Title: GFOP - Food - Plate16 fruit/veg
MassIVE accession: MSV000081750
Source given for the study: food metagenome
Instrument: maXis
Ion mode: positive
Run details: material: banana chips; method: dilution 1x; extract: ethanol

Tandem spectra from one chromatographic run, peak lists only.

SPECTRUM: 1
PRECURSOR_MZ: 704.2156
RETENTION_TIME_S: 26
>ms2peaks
(365.107 1000) (362.099 186) (281.072 180)
(163.061 102) (203.053 99) (145.049 93)
(366.109 92) (200.044 82) (272.065 68)
(127.038 59) (185.043 55) (363.103 37)

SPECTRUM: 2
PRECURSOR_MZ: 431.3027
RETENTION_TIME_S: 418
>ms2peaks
(294.196 1000) (223.050 804) (349.191 787)
(275.155 777) (203.111 633) (331.181 611)
(112.028 549) (149.012 483) (294.697 387)
(131.000 374) (293.164 362) (167.023 319)
(212.118 252) (257.142 225) (276.158 202)
(350.194 128) (239.131 117) (183.173 115)
(121.034 112) (295.201 105) (332.183 96)
(257.211 92) (224.053 87) (303.202 82)
(95.087 73) (313.165 63) (109.099 54)
(205.037 53)

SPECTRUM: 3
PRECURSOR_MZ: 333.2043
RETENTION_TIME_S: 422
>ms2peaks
(333.205 1000) (149.059 120)

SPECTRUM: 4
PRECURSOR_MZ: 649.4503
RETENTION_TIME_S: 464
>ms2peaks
(649.451 1000) (346.273 36) (347.272 24)
(347.238 19) (335.215 16)

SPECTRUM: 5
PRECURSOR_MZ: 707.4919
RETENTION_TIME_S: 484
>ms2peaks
(707.493 1000) (184.073 51)

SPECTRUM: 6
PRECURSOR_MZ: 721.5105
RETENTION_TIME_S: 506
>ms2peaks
(721.509 1000) (184.072 148) (719.448 41)

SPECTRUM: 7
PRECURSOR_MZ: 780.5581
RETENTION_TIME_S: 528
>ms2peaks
(184.075 1000) (780.553 272) (146.982 154)
(597.488 104) (721.484 54) (722.479 50)
(389.310 37) (575.506 36)

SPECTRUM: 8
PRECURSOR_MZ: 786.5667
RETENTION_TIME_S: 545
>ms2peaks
(184.073 1000) (645.547 379) (646.547 204)
(333.276 176) (389.300 136) (784.580 77)
(313.269 52) (125.001 51) (647.540 51)
(185.077 48) (407.320 42)

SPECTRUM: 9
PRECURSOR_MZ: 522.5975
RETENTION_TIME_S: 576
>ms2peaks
(522.600 1000) (270.320 29) (381.331 28)

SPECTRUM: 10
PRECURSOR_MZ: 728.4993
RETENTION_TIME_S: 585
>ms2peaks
(728.498 1000) (184.076 144) (337.105 130)
(603.535 105) (601.514 84) (175.132 49)
(599.503 48) (604.541 41) (679.448 41)
(600.503 40)

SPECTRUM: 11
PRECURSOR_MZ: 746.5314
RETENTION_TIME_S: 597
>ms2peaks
(184.073 1000) (603.535 456) (602.523 318)
(604.535 272) (308.297 214) (601.526 150)
(505.329 123) (744.562 92) (389.251 89)
(605.548 74) (447.292 73) (233.179 70)
(621.424 66) (263.239 59) (215.140 54)
(577.525 48) (451.332 47) (744.493 46)
(185.073 44) (331.212 44)

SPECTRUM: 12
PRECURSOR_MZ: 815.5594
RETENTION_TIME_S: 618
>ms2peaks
(815.558 1000) (687.625 60) (337.102 44)
(184.069 44) (505.332 40) (688.620 38)
(186.124 31) (621.428 31) (447.291 28)
(117.090 28) (244.165 25) (175.138 25)

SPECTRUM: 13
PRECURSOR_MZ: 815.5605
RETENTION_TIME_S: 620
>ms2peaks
(815.559 1000) (505.337 40) (117.090 37)
(679.465 37) (563.370 32) (447.295 31)
(689.651 31) (186.123 30) (795.542 27)
(337.106 26) (365.106 25) (561.361 25)
(687.636 25) (813.507 25) (175.134 25)
(215.141 21)

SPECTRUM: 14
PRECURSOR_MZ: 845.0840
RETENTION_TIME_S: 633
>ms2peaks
(845.081 1000) (843.565 111) (505.337 48)
(679.462 37) (389.256 37) (175.130 34)
(621.418 33) (244.168 31) (117.091 30)
(737.510 25) (203.051 22) (563.380 21)
(365.103 20) (564.382 19) (447.293 17)

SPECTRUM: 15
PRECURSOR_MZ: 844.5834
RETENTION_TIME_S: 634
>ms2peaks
(844.581 1000) (505.332 43) (621.413 35)
(175.133 34) (186.124 29) (244.167 28)
(184.071 27) (795.545 22) (389.246 22)

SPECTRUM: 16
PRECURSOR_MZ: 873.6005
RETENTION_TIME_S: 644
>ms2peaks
(873.600 1000) (365.107 40) (190.903 40)
(447.295 39) (738.509 30) (563.381 28)
(621.424 28) (157.121 24) (795.542 23)
(737.501 23) (233.175 20)

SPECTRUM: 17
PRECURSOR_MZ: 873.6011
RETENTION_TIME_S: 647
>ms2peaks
(873.601 1000) (190.903 101) (365.105 66)
(203.055 60) (563.374 40) (621.404 35)
(505.338 31) (175.132 28)

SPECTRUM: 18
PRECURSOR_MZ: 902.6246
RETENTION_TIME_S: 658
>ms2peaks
(902.619 1000) (505.338 65) (679.457 48)
(737.506 46) (186.126 39) (305.980 31)
(795.549 27) (117.091 27) (365.106 25)
(621.434 22)

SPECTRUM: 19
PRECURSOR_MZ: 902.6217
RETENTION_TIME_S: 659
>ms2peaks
(902.623 1000) (186.126 44) (621.423 36)
(175.132 34) (563.380 32) (203.051 31)
(795.537 30) (302.212 28) (738.504 26)
(157.101 25) (505.329 23)

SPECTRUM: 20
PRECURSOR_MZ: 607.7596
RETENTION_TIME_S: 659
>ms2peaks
(389.252 1000) (563.375 758) (447.294 688)
(605.413 625)

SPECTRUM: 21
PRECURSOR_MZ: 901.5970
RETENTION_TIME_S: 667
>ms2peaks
(901.593 1000) (899.618 67) (533.328 55)
(649.410 55) (899.114 39) (707.461 38)
(824.543 36) (591.368 35) (765.508 33)
(823.512 32) (417.252 31) (200.122 30)
(650.416 30)

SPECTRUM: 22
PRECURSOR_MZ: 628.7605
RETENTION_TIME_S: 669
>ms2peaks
(628.758 1000) (190.904 92) (380.246 57)
(411.345 57) (447.274 47) (621.430 43)
(438.288 42)

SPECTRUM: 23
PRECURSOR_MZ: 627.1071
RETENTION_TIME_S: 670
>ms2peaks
(624.035 1000) (505.331 343) (438.292 324)
(190.898 317) (371.236 301) (496.331 235)
(313.194 221) (563.368 193) (625.381 187)
(625.314 182)

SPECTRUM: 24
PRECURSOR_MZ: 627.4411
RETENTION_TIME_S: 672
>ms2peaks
(624.033 1000) (563.380 463) (624.380 453)
(505.330 446) (621.418 414) (190.901 396)
(380.249 344) (438.294 340) (467.301 316)
(409.270 305) (496.327 302) (622.426 302)
(332.214 298) (438.798 281)

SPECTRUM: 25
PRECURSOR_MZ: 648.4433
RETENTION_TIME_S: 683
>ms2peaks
(648.441 1000) (438.283 41) (389.263 38)
(447.284 36) (365.105 32) (563.372 28)
(467.288 27)

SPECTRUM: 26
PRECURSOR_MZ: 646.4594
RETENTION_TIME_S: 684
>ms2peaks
(409.270 1000) (389.256 605) (467.408 470)
(447.283 440) (438.294 380)

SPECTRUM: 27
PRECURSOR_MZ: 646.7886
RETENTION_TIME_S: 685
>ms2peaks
(621.413 1000) (447.297 950) (496.830 678)
(409.265 639) (380.251 578) (389.250 556)
(505.338 500) (467.815 489) (554.368 450)
(632.084 450) (351.223 433) (563.372 433)

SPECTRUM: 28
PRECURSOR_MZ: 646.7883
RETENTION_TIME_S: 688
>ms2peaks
(621.417 1000) (447.295 816) (380.242 652)
(475.293 572) (409.264 567) (505.336 557)
(203.055 552) (389.261 552) (563.370 502)
(591.367 498) (525.351 453) (632.082 453)
(233.175 413) (186.127 403) (265.174 403)
(383.318 398) (467.308 393) (626.921 393)
(359.207 388) (400.262 388) (99.081 383)

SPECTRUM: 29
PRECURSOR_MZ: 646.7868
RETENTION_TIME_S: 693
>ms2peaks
(505.332 1000) (117.091 946) (563.370 871)
(467.810 860) (359.199 817)

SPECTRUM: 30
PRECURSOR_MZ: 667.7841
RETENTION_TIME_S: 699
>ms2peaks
(667.787 1000) (505.332 57) (365.107 56)
(423.265 50) (475.297 45) (467.306 44)
(409.268 43) (651.435 41) (389.249 38)
(467.807 36) (563.383 36) (652.116 32)
(651.762 31) (452.790 31) (158.964 29)
(380.247 29) (438.286 27) (539.360 25)

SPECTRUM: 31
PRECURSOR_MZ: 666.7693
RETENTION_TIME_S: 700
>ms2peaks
(666.771 1000) (438.287 81) (533.331 71)
(496.830 68) (365.106 67) (452.287 61)
(651.765 59) (447.296 57) (417.250 56)
(505.336 56) (394.244 55) (200.121 53)
(389.247 53) (525.347 51) (649.417 51)
(481.302 47) (563.377 47) (99.082 46)
(319.205 46) (652.103 44) (244.169 43)

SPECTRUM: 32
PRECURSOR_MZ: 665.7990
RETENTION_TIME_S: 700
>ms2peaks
(663.457 1000) (496.331 985) (621.414 868)
(389.256 831) (505.343 809) (438.792 743)
(475.290 735) (203.049 706) (423.264 654)
(438.288 647) (447.299 625) (87.045 618)
(591.369 588) (365.107 559) (496.825 559)

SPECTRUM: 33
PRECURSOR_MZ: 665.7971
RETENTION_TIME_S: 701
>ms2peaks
(651.430 1000) (505.335 843) (409.271 696)
(525.355 657) (380.249 632) (651.767 588)
(233.174 510) (389.231 490) (158.963 480)
(467.811 446) (591.360 436) (641.428 431)
(652.106 427) (423.760 412) (533.330 412)
(476.283 407) (467.311 387) (452.277 382)
(568.863 382) (563.375 377) (186.129 373)
(417.246 373)

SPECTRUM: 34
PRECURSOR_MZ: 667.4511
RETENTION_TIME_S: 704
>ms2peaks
(667.451 1000) (447.292 40) (438.287 39)
(389.253 33) (417.249 29) (409.262 29)
(351.228 23) (651.434 23) (621.423 20)
(359.212 20) (380.243 19) (651.788 19)
(409.776 17) (438.793 17) (313.201 16)
(394.243 16) (475.295 15)

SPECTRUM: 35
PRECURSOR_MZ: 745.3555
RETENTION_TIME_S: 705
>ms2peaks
(577.444 1000) (578.446 434) (743.455 108)
(579.453 100) (377.267 87) (355.284 59)
(461.363 49) (149.000 40) (439.379 36)
(577.372 34)

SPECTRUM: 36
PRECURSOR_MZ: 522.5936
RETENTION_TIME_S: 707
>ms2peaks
(522.598 1000) (282.317 43)

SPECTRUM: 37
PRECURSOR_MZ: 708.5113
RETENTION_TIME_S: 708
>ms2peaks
(551.329 1000) (663.453 926) (607.391 919)
(495.266 673) (608.394 497) (664.461 470)
(552.333 359) (496.269 217) (665.456 120)
(609.397 111) (439.205 102) (553.335 75)
(705.801 58) (551.228 54) (440.204 45)
(708.509 34) (365.105 32)

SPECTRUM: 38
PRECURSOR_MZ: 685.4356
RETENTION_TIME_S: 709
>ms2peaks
(685.435 1000) (609.399 6)

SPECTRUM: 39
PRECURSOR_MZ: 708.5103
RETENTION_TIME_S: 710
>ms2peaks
(551.329 1000) (607.392 945) (663.453 894)
(495.267 623) (664.458 460) (608.395 444)
(552.331 362) (496.272 224) (665.460 102)
(609.400 73) (439.206 58) (708.502 54)
(687.474 38) (553.328 35) (551.255 33)
(203.053 32) (705.794 32)

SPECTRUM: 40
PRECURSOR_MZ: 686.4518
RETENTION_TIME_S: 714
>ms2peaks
(686.452 1000) (481.307 56) (683.435 55)
(510.328 51) (671.126 48) (671.451 36)
(438.293 35) (475.293 33) (87.043 31)
(452.285 31) (591.372 30) (216.927 27)
(423.265 27) (417.246 24) (568.871 24)
(157.118 24)

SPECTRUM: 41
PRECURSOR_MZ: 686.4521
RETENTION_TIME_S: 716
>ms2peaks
(686.451 1000) (671.118 64) (423.266 55)
(670.783 40) (671.453 40) (475.291 32)
(679.454 31) (591.373 30) (649.402 30)
(481.299 28) (359.208 24) (683.450 22)
(496.333 22) (453.297 21) (539.333 20)

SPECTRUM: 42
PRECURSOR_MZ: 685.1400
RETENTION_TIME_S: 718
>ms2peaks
(496.325 1000) (559.516 994) (186.122 802)
(475.286 762) (683.442 762) (670.791 729)
(438.281 689) (87.044 636) (671.111 629)
(447.293 523) (452.293 503)

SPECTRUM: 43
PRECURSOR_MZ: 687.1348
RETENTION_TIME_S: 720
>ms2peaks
(687.133 1000) (685.433 239) (467.308 52)
(505.337 45) (438.282 38) (423.262 37)
(389.250 36) (563.368 30) (481.310 29)
(186.129 28) (679.467 28) (510.333 28)
(525.855 28) (671.121 26) (559.521 26)
(671.794 26)

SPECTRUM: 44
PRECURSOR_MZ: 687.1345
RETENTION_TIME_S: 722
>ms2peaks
(687.134 1000) (685.438 156) (438.291 51)
(409.270 47) (467.302 34) (583.891 27)
(622.419 25) (563.373 24) (409.770 22)
(496.337 22) (389.248 20) (365.104 20)
(684.450 20) (679.447 19) (157.103 19)
(505.336 19)

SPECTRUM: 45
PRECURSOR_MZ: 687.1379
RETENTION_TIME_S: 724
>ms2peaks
(687.132 1000) (685.437 164) (409.267 56)
(447.298 27) (365.109 24) (622.422 23)
(496.320 23) (525.356 23) (351.722 20)

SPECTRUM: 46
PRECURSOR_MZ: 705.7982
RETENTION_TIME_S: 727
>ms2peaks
(705.796 1000) (703.545 136) (687.124 63)
(510.826 62) (452.291 53) (690.464 53)
(510.314 45) (365.106 39) (690.135 39)

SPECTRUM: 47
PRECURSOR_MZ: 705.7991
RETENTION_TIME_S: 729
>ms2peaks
(705.798 1000) (703.549 256) (533.331 61)
(690.124 59) (690.459 55) (158.965 47)
(452.787 45) (423.263 43) (452.283 42)
(321.240 39) (510.333 37) (365.110 34)
(475.290 34)

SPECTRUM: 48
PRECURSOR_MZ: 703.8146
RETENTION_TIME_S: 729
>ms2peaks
(690.137 1000) (423.263 892) (417.250 841)
(365.104 784) (226.950 739) (649.418 644)
(475.288 510) (690.466 503)

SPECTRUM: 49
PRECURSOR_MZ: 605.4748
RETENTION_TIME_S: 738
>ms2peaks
(605.475 1000) (383.318 233) (405.301 118)
(439.381 97) (384.319 71) (127.114 59)
(440.380 50) (461.363 47) (183.179 36)
(203.052 32) (406.296 30) (411.352 30)
(433.332 29)

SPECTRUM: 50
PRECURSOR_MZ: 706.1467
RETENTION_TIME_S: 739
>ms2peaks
(706.147 1000) (703.549 92) (704.545 69)
(186.125 44) (409.257 42) (380.255 36)
(621.418 35) (481.306 31) (505.339 30)

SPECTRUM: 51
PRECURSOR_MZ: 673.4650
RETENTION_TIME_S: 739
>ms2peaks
(605.475 1000) (606.480 402) (383.317 147)
(439.378 92) (405.299 88) (607.483 60)
(384.319 54)
